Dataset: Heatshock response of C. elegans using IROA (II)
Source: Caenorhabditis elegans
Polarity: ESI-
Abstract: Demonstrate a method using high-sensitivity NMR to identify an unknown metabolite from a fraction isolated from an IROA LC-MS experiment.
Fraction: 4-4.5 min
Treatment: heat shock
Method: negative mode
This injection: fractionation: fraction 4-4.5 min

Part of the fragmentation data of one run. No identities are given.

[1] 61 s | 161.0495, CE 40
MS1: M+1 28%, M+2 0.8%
* mz[60.0283]=8
* mz[73.0318]=14
* mz[99.0114]=16
* mz[100.0148]=100
* mz[101.0210]=34
* mz[116.0373]=12
* mz[117.0407]=72
* mz[118.0469]=28

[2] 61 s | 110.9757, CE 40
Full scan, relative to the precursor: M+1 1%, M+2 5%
* mz[66.9943]=2
* mz[68.9955]=15
* mz[78.9590]=7
* mz[79.9574]=12
* mz[80.9652]=2
* mz[84.9910]=1
* mz[95.9527]=3
* mz[110.9758]=100

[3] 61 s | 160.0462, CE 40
* mz[60.0282]=7
* mz[71.0138]=5
* mz[73.0319]=13
* mz[98.0105]=6
* mz[99.0113]=13
* mz[100.0149]=100
* mz[101.0209]=13
* mz[102.9893]=6
* mz[115.0371]=9
* mz[116.0376]=12
* mz[117.0408]=76
* mz[118.0471]=10
* mz[130.9832]=8

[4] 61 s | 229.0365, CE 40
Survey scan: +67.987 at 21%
* mz[59.0137]=7
* mz[61.0204]=24
* mz[74.0239]=8
* mz[78.9591]=66
* mz[92.0347]=12
* mz[96.9604]=19
* mz[96.9703]=8
* mz[98.9842]=10
* mz[99.9262]=22
* mz[100.0149]=75
* mz[101.0212]=11
* mz[103.9203]=7
* mz[104.0544]=8
* mz[110.9759]=10
* mz[116.9286]=9
* mz[117.0407]=55
* mz[118.0471]=12
* mz[130.9832]=23
* mz[131.9836]=7
* mz[136.9318]=7
* mz[138.9812]=12
* mz[140.9602]=57
* mz[152.9166]=20
* mz[156.9548]=46
* mz[161.0499]=21
* mz[164.9257]=8
* mz[182.9707]=25
* mz[184.9498]=100

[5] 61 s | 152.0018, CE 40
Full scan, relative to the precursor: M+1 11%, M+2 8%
* mz[64.9986]=31
* mz[71.0138]=5
* mz[79.9573]=10
* mz[80.9653]=40
* mz[82.9545]=5
* mz[106.0697]=7
* mz[106.9809]=7
* mz[108.9887]=100
* mz[152.0018]=30

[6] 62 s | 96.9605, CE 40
* mz[78.9590]=89
* mz[96.9605]=100

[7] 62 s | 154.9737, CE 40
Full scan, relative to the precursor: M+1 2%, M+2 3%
* mz[66.9943]=24
* mz[97.0048]=11
* mz[108.9887]=8
* mz[110.9844]=100
* mz[114.0307]=9
* mz[154.9736]=7

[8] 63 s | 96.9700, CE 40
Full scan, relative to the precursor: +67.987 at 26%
* mz[78.9590]=100
* mz[96.9697]=19

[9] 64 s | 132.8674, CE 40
* mz[59.0247]=7
* mz[60.0281]=17
* mz[71.0137]=1
* mz[75.0087]=1
* mz[80.9653]=7
* mz[85.0659]=1
* mz[87.0452]=1
* mz[88.0407]=2
* mz[89.0440]=2
* mz[90.0474]=3
* mz[91.0508]=2
* mz[96.9699]=2
* mz[107.0368]=1
* mz[115.9206]=2
* mz[132.8675]=100

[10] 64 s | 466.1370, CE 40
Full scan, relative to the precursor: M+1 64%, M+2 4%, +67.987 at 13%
* mz[68.9955]=18
* mz[110.9758]=22
* mz[112.9857]=100
* mz[116.9283]=17

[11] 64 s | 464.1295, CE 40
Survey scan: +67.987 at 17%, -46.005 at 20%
* mz[68.9955]=20
* mz[110.9758]=38
* mz[112.9857]=100
* mz[116.9285]=5

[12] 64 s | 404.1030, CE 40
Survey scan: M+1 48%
* mz[61.9880]=100

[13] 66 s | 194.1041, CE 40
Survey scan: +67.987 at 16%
* mz[58.0294]=7
* mz[59.0328]=34
* mz[60.0362]=100
* mz[61.0202]=11
* mz[72.0638]=5
* mz[80.9652]=5
* mz[90.9337]=5
* mz[96.9605]=6
* mz[96.9700]=7
* mz[104.0542]=6
* mz[134.0832]=8
* mz[176.0936]=5
* mz[177.0970]=11
* mz[178.1005]=11

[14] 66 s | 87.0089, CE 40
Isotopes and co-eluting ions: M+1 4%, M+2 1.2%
* mz[60.9927]=67
* mz[84.9514]=18
* mz[84.9853]=19
* mz[87.0088]=100

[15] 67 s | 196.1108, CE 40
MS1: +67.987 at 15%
* mz[59.0328]=18
* mz[60.0362]=100
* mz[61.0202]=11
* mz[61.9881]=6
* mz[72.0638]=7
* mz[75.0555]=6
* mz[78.9590]=12
* mz[80.9652]=7
* mz[96.9608]=5
* mz[96.9700]=5
* mz[103.9206]=7
* mz[104.0542]=8
* mz[119.0724]=4
* mz[122.8939]=4
* mz[134.0835]=8
* mz[152.0939]=5
* mz[152.8933]=9
* mz[152.9050]=11
* mz[177.0970]=6
* mz[178.1006]=13

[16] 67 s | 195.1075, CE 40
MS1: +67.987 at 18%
* mz[59.0328]=19
* mz[60.0362]=100
* mz[61.0202]=10
* mz[72.0639]=6
* mz[75.0556]=5
* mz[78.9590]=10
* mz[80.9653]=7
* mz[82.9896]=4
* mz[92.9294]=5
* mz[96.9605]=5
* mz[96.9700]=5
* mz[104.0542]=7
* mz[126.9789]=4
* mz[134.0834]=9
* mz[152.8932]=8
* mz[152.9052]=10
* mz[177.0970]=7
* mz[178.1005]=16

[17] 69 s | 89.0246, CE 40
* mz[60.9928]=71
* mz[89.0247]=100

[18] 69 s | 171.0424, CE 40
* mz[78.9591]=16
* mz[80.9652]=12
* mz[84.9576]=8
* mz[84.9909]=8
* mz[98.9372]=6
* mz[98.9573]=13
* mz[99.0068]=5
* mz[99.9264]=6
* mz[100.9453]=12
* mz[100.9527]=49
* mz[102.9573]=5
* mz[103.0405]=8
* mz[103.9204]=5
* mz[114.9515]=13
* mz[115.9207]=5
* mz[115.9508]=10
* mz[116.9472]=68
* mz[126.8807]=100
* mz[126.9762]=6
* mz[128.8778]=73
* mz[128.9471]=40
* mz[142.9462]=7
* mz[144.9425]=13
* mz[154.9469]=12

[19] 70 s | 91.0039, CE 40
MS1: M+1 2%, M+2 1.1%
* mz[54.9564]=9
* mz[60.9929]=57
* mz[88.9882]=16
* mz[89.0247]=100

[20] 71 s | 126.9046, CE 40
* mz[82.9895]=67
* mz[83.0503]=6
* mz[84.9853]=38
* mz[98.9849]=4
* mz[126.9047]=100

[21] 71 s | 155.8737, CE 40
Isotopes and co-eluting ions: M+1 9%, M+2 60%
* mz[57.9753]=7
* mz[66.9943]=28
* mz[87.0089]=10
* mz[110.9844]=100

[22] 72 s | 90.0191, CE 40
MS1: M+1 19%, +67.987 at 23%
* mz[60.9928]=100
* mz[61.0203]=6
* mz[90.0192]=21

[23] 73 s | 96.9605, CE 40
* mz[78.9591]=100
* mz[96.9605]=57

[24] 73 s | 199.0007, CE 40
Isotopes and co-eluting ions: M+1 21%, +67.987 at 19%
* mz[78.9591]=46
* mz[87.0090]=8
* mz[88.9883]=4
* mz[96.9701]=100
* mz[98.9572]=12
* mz[110.9700]=6
* mz[114.9515]=9
* mz[142.9461]=14

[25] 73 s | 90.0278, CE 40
* mz[60.9927]=100
* mz[90.0278]=15

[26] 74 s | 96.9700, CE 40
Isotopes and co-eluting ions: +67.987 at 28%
* mz[78.9590]=100
* mz[96.9699]=20

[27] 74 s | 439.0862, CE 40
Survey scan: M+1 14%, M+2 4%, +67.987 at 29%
* mz[71.0137]=5
* mz[78.9591]=34
* mz[87.9255]=12
* mz[96.9606]=57
* mz[96.9701]=100
* mz[99.0093]=11
* mz[103.9206]=28
* mz[104.9282]=31
* mz[171.9460]=40

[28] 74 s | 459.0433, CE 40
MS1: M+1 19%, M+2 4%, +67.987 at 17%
* mz[112.9860]=5
* mz[116.9284]=100
* mz[117.9285]=11
* mz[119.0345]=6

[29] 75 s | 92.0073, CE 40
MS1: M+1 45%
* mz[53.5359]=79
* mz[55.2732]=75
* mz[74.7884]=86
* mz[90.0193]=100

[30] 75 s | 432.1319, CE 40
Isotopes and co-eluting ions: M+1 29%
* mz[60.9930]=7
* mz[87.0090]=27
* mz[88.0153]=21
* mz[88.9883]=52
* mz[89.0160]=30
* mz[89.0213]=11
* mz[89.0251]=8
* mz[90.0190]=100
* mz[90.0276]=32
* mz[91.0253]=20
* mz[103.9207]=7
* mz[146.9608]=9
* mz[174.9561]=9
* mz[223.0195]=10
